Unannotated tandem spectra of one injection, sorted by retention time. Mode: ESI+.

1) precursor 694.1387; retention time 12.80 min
+++ (25-100%) at m/z 600.101, 506.060, 694.140.
++ (5-25%) at m/z 601.064.
+ (0-5%) at m/z 504.552, 232.072.

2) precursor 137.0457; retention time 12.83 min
+++ (25-100%) at m/z 137.042, 122.082, 119.027.
++ (5-25%) at m/z 112.913.

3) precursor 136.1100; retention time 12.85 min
+++ (25-100%) at m/z 136.110.
++ (5-25%) at m/z 120.077, 119.032.

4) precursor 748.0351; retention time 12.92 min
+++ (25-100%) at m/z 693.988, 748.036, 353.960.
++ (5-25%) at m/z 538.314, 80.943, 581.965, 716.400, 411.935, 470.278, 297.936.

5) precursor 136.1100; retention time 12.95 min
+++ (25-100%) at m/z 136.111, 136.063.

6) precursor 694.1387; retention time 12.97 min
+++ (25-100%) at m/z 600.088, 694.137, 506.033, 167.071, 412.034, 66.999, 412.987.
++ (5-25%) at m/z 335.983, 367.044, 228.938.

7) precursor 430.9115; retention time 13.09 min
+++ (25-100%) at m/z 158.960, 64.977.
++ (5-25%) at m/z 305.550, 271.187, 107.157.

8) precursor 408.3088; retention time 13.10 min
+++ (25-100%) at m/z 81.017, 89.056, 192.131.
++ (5-25%) at m/z 150.089.

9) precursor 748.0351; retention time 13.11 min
+++ (25-100%) at m/z 693.989, 449.972, 748.035.
++ (5-25%) at m/z 675.983, 561.945, 357.193, 327.944, 633.386, 173.003, 452.946.

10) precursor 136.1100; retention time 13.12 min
+++ (25-100%) at m/z 121.082, 107.070.
++ (5-25%) at m/z 116.100.

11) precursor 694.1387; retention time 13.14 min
+++ (25-100%) at m/z 600.101, 506.057, 694.133.
++ (5-25%) at m/z 601.074.
+ (0-5%) at m/z 180.047, 636.354.

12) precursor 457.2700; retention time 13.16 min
+++ (25-100%) at m/z 130.716.
++ (5-25%) at m/z 302.936, 90.574.

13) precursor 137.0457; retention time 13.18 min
+++ (25-100%) at m/z 83.065.
++ (5-25%) at m/z 119.038.

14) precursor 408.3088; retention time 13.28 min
+++ (25-100%) at m/z 81.018, 250.173, 94.024, 206.150.
++ (5-25%) at m/z 109.048.
+ (0-5%) at m/z 282.297, 305.126.

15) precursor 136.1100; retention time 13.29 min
+++ (25-100%) at m/z 136.112.
++ (5-25%) at m/z 120.078.

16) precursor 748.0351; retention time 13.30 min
+++ (25-100%) at m/z 693.993, 92.026, 317.943, 730.427, 676.959, 310.736, 581.978.
++ (5-25%) at m/z 561.947, 676.006, 57.984.

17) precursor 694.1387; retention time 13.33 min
+++ (25-100%) at m/z 694.148, 600.108, 506.062.
++ (5-25%) at m/z 430.017.
+ (0-5%) at m/z 128.085, 339.281, 508.003, 506.434, 506.226.

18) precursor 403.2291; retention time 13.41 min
+++ (25-100%) at m/z 185.082, 139.004.
++ (5-25%) at m/z 188.798.

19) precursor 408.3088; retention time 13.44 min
+++ (25-100%) at m/z 164.095, 109.048, 250.171, 362.300.
++ (5-25%) at m/z 362.364, 81.019.

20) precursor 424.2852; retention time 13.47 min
+++ (25-100%) at m/z 71.090, 213.141, 133.086.
++ (5-25%) at m/z 234.244.

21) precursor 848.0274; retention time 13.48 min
+++ (25-100%) at m/z 808.000, 655.954.
++ (5-25%) at m/z 451.941, 537.272, 808.180, 523.934, 544.477.

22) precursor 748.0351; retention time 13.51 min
+++ (25-100%) at m/z 693.994, 225.928.
++ (5-25%) at m/z 675.982, 655.968, 543.937.
+ (0-5%) at m/z 562.972, 701.437, 355.948, 269.196.

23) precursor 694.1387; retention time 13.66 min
+++ (25-100%) at m/z 600.100, 694.138, 506.063.
++ (5-25%) at m/z 308.335, 82.944, 430.020, 618.080, 557.535, 447.667, 601.711.

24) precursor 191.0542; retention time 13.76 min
+++ (25-100%) at m/z 121.052.
++ (5-25%) at m/z 163.101.

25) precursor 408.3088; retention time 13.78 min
+++ (25-100%) at m/z 250.184, 248.163.
++ (5-25%) at m/z 81.019, 94.022, 164.102, 121.898, 179.117.
+ (0-5%) at m/z 250.307, 221.161.

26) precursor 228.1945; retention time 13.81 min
+++ (25-100%) at m/z 55.058, 93.065, 151.145, 95.082, 175.145.
++ (5-25%) at m/z 183.178.

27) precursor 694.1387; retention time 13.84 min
+++ (25-100%) at m/z 506.055, 600.096.
++ (5-25%) at m/z 505.985, 507.052, 661.444, 214.033, 430.033, 489.017.
+ (0-5%) at m/z 685.026, 348.909.

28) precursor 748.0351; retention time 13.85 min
+++ (25-100%) at m/z 693.982, 675.961, 655.928, 563.967, 340.088, 635.951, 729.414, 285.020, 185.951, 583.970.

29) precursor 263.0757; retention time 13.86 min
+++ (25-100%) at m/z 221.999, 143.025.
++ (5-25%) at m/z 80.852.

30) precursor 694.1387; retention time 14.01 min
+++ (25-100%) at m/z 506.056, 600.091, 694.139.
++ (5-25%) at m/z 647.375.
+ (0-5%) at m/z 193.974.

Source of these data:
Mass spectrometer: 6530A Q-TOF LC/MS
Study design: MS2 spectra of purified schizokinen and its analogues (schizokinen, schizokinen A, N-deoxy-schizokinen, N-deoxy-schizokinen A) were acquired at three collision energies for molecular networking. The runs are standards named by precursor m/z.
Preparation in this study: Standards analysed by LC-MS/MS on an Agilent 6530A Q-TOF with collision energies of 10, 20 and 30 eV.
Run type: standard
Material: schizokinen (precursor m/z 421)
Dataset: Schizokinen and its analogues - MS2 - molecular networking
Repository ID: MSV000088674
